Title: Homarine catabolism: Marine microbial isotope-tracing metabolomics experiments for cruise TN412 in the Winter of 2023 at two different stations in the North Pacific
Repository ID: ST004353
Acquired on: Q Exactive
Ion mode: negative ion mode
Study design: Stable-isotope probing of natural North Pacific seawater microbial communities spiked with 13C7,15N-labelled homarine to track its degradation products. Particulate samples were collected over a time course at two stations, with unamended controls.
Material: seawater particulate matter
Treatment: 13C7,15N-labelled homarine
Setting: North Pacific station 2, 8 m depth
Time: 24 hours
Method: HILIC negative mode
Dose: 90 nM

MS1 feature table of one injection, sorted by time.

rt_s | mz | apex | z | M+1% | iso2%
431 | 115.029 | 4.3e4 | - | - | -
431 | 146.024 | 3.5e4 | - | - | -
432 | 112.039 | 4.7e4 | - | - | -
432 | 115.039 | 4.3e4 | - | - | -
434 | 146.965 | 1.1e5 | - | - | -
434 | 72.008 | 4.0e4 | - | - | -
434 | 151.039 | 3.6e4 | - | - | -
435 | 471.944 | 7.3e4 | - | - | -
435 | 77.968 | 3.7e4 | - | - | -
438 | 61.017 | 2.7e5 | - | - | -
439 | 152.001 | 8.3e4 | - | - | -
439 | 246.930 | 3.6e4 | - | - | -
440 | 61.001 | 2.6e5 | - | - | -
440 | 115.029 | 4.3e4 | - | - | -
441 | 194.905 | 4.9e4 | - | - | -
441 | 112.998 | 3.5e4 | - | - | -
441 | 61.011 | 3.4e4 | - | - | -
442 | 151.062 | 5.7e4 | - | - | -
443 | 188.057 | 6.3e4 | - | - | -
443 | 122.071 | 6.2e4 | - | - | -
443 | 84.044 | 5.9e4 | - | - | -
443 | 117.019 | 5.5e4 | - | - | -
443 | 200.057 | 4.9e4 | - | - | -
443 | 84.027 | 4.9e4 | - | - | -
443 | 146.054 | 4.6e4 | - | - | -
443 | 117.045 | 4.6e4 | - | - | -
443 | 143.035 | 4.5e4 | - | - | -
443 | 218.105 | 3.7e4 | - | - | -
443 | 199.170 | 3.5e4 | - | - | -
443 | 137.071 | 3.5e4 | - | - | -
443 | 119.035 | 3.4e4 | - | - | -
443 | 112.039 | 3.4e4 | - | - | -
445 | 177.078 | 1.7e5 | - | - | -
445 | 190.073 | 1.1e5 | - | - | -
445 | 229.084 | 6.4e4 | - | - | -
445 | 193.073 | 5.2e4 | - | - | -
445 | 337.906 | 5.0e4 | - | - | -
445 | 147.030 | 5.0e4 | - | - | -
445 | 196.062 | 4.8e4 | - | - | -
445 | 169.051 | 4.5e4 | - | - | -
445 | 199.073 | 4.3e4 | - | - | -
445 | 157.012 | 3.8e4 | - | - | -
445 | 242.104 | 3.5e4 | - | - | -
446 | 135.067 | 1.8e5 | - | - | -
446 | 133.040 | 1.1e5 | - | - | -
446 | 204.088 | 6.1e4 | - | - | -
446 | 179.057 | 5.6e4 | - | - | -
447 | 87.019 | 4.9e4 | - | - | -
447 | 110.024 | 4.3e4 | - | - | -
448 | 115.075 | 1.5e5 | - | - | -
448 | 109.051 | 4.0e4 | - | - | -
449 | 61.001 | 2.8e5 | - | - | -
449 | 165.077 | 1.0e5 | - | - | -
449 | 201.089 | 4.6e4 | - | - | -
449 | 211.073 | 3.6e4 | - | - | -
449 | 101.034 | 3.3e4 | - | - | -
450 | 111.055 | 2.1e5 | - | - | -
450 | 213.074 | 1.4e5 | - | - | -
450 | 146.054 | 5.4e4 | - | - | -
450 | 178.061 | 5.1e4 | - | - | -
450 | 85.040 | 4.5e4 | - | - | -
450 | 283.630 | 4.3e4 | - | - | -
451 | 212.017 | 4.7e4 | - | - | -
452 | 130.086 | 2.3e5 | - | - | -
452 | 211.912 | 6.6e4 | - | - | -
452 | 203.093 | 5.3e4 | - | - | -
452 | 300.980 | 4.5e4 | - | - | -
452 | 76.003 | 4.3e4 | - | - | -
453 | 122.966 | 2.7e5 | - | - | -
453 | 134.071 | 1.3e5 | - | - | -
453 | 191.057 | 5.7e4 | - | - | -
453 | 116.034 | 3.7e4 | - | - | -
454 | 171.138 | 3.4e4 | - | - | -
456 | 506.832 | 4.2e4 | - | - | -
457 | 110.035 | 2.8e5 | - | - | -
457 | 124.051 | 2.2e5 | - | - | -
457 | 116.024 | 1.3e5 | - | - | -
457 | 133.059 | 9.6e4 | - | - | -
457 | 104.024 | 7.5e4 | - | - | -
457 | 96.008 | 7.4e4 | - | - | -
457 | 94.004 | 6.4e4 | - | - | -
457 | 142.040 | 5.6e4 | - | - | -
457 | 228.089 | 4.2e4 | - | - | -
457 | 205.073 | 4.1e4 | - | - | -
457 | 85.040 | 3.8e4 | - | - | -
458 | 61.036 | 6.7e4 | - | - | -
458 | 272.019 | 4.7e4 | - | - | -
458 | 193.073 | 3.7e4 | - | - | -
459 | 243.100 | 4.3e4 | - | - | -
460 | 155.082 | 5.6e4 | - | - | -
460 | 78.918 | 4.5e4 | - | - | -
460 | 114.935 | 4.3e4 | - | - | -
461 | 99.055 | 3.4e4 | - | - | -
462 | 76.987 | 1.4e5 | - | - | -
463 | 61.027 | 8.1e4 | - | - | -
463 | 76.003 | 7.4e4 | - | - | -
464 | 139.050 | 5.6e4 | - | - | -
464 | 72.008 | 4.2e4 | - | - | -
465 | 107.037 | 6.2e4 | - | - | -
465 | 148.112 | 3.6e4 | - | - | -
466 | 144.056 | 1.4e5 | - | - | -
466 | 198.078 | 1.1e5 | - | - | -
466 | 123.067 | 4.7e4 | - | - | -
466 | 115.029 | 4.6e4 | - | - | -
466 | 239.105 | 4.5e4 | - | - | -
466 | 169.051 | 4.4e4 | - | - | -
466 | 176.082 | 3.7e4 | - | - | -
466 | 112.039 | 3.6e4 | - | - | -
466 | 218.105 | 3.4e4 | - | - | -
466 | 61.002 | 1.8e5 | - | - | -
466 | 202.073 | 9.2e4 | - | - | -
466 | 180.052 | 8.0e4 | - | - | -
466 | 158.072 | 6.5e4 | - | - | -
466 | 93.045 | 3.7e4 | - | - | -
467 | 161.082 | 9.1e4 | - | - | -
467 | 183.067 | 6.7e4 | - | - | -
467 | 84.027 | 5.4e4 | - | - | -
467 | 117.020 | 4.7e4 | - | - | -
467 | 151.050 | 4.4e4 | - | - | -
467 | 78.966 | 4.1e4 | - | - | -
467 | 199.170 | 4.0e4 | - | - | -
467 | 61.011 | 3.5e4 | - | - | -
467 | 149.054 | 3.4e4 | - | - | -
468 | 191.093 | 7.1e4 | - | - | -
468 | 143.035 | 4.9e4 | - | - | -
468 | 188.057 | 4.1e4 | - | - | -
469 | 246.930 | 3.9e4 | - | - | -
470 | 194.905 | 4.1e4 | - | - | -
471 | 157.051 | 2.7e5 | - | - | -
471 | 471.944 | 5.1e4 | - | - | -
471 | 154.061 | 3.8e4 | - | - | -
472 | 156.056 | 5.5e4 | - | - | -
472 | 94.003 | 3.7e4 | - | - | -
472 | 101.023 | 3.7e4 | - | - | -
473 | 116.070 | 1.1e5 | - | - | -
473 | 180.957 | 6.1e4 | - | - | -
474 | 257.939 | 1.1e5 | - | - | -
474 | 154.947 | 7.3e4 | - | - | -
474 | 61.037 | 5.8e4 | - | - | -
474 | 151.039 | 3.5e4 | - | - | -
474 | 146.024 | 3.4e4 | - | - | -
478 | 212.236 | 5.4e4 | - | - | -
478 | 211.912 | 5.3e4 | - | - | -
479 | 159.077 | 6.9e4 | - | - | -
479 | 117.045 | 4.3e4 | - | - | -
479 | 228.089 | 3.9e4 | - | - | -
479 | 337.907 | 3.6e4 | - | - | -
479 | 211.073 | 3.4e4 | - | - | -
480 | 169.097 | 1.7e5 | - | - | -
480 | 213.074 | 1.5e5 | - | - | -
480 | 159.029 | 5.5e4 | - | - | -
480 | 115.050 | 4.9e4 | - | - | -
480 | 77.968 | 4.1e4 | - | - | -
480 | 151.050 | 3.7e4 | - | - | -
480 | 99.055 | 3.6e4 | - | - | -
481 | 61.017 | 3.1e5 | - | - | -
481 | 61.027 | 8.4e4 | - | - | -
481 | 157.011 | 4.3e4 | - | - | -
481 | 101.035 | 3.6e4 | - | - | -
482 | 115.039 | 4.8e4 | - | - | -
482 | 196.062 | 4.6e4 | - | - | -
482 | 165.041 | 3.9e4 | - | - | -
482 | 132.019 | 3.8e4 | - | - | -
483 | 61.001 | 2.4e5 | - | - | -
483 | 129.031 | 2.0e5 | - | - | -
483 | 174.067 | 6.1e4 | - | - | -
483 | 204.089 | 4.8e4 | - | - | -
483 | 243.100 | 4.0e4 | - | - | -
483 | 200.057 | 3.6e4 | - | - | -
483 | 199.073 | 3.6e4 | - | - | -
484 | 122.035 | 2.8e5 | - | - | -
484 | 90.009 | 1.9e5 | - | - | -
484 | 150.016 | 9.7e4 | - | - | -
484 | 123.019 | 5.9e4 | - | - | -
484 | 121.059 | 4.4e4 | - | - | -
484 | 101.023 | 4.3e4 | - | - | -
484 | 146.054 | 3.8e4 | - | - | -
485 | 108.019 | 2.2e5 | - | - | -
485 | 74.993 | 2.1e5 | - | - | -
485 | 84.019 | 1.0e5 | - | - | -
485 | 190.009 | 5.4e4 | - | - | -
485 | 79.029 | 4.8e4 | - | - | -
485 | 100.003 | 4.7e4 | - | - | -
485 | 137.046 | 4.7e4 | - | - | -
485 | 193.073 | 4.5e4 | - | - | -
485 | 176.046 | 3.7e4 | - | - | -
486 | 79.956 | 1.5e5 | - | - | -
486 | 131.044 | 8.3e4 | - | - | -
486 | 148.043 | 5.9e4 | - | - | -
486 | 72.992 | 5.5e4 | - | - | -
487 | 129.031 | 2.3e5 | - | - | -
487 | 61.036 | 7.7e4 | - | - | -
487 | 133.045 | 5.8e4 | - | - | -
487 | 134.048 | 2.2e5 | - | - | -
487 | 158.007 | 1.7e5 | - | - | -
487 | 212.876 | 3.4e4 | - | - | -
488 | 125.990 | 4.4e4 | - | - | -
488 | 337.906 | 3.9e4 | - | - | -
489 | 212.017 | 4.2e4 | - | - | -
489 | 239.106 | 3.5e4 | - | - | -
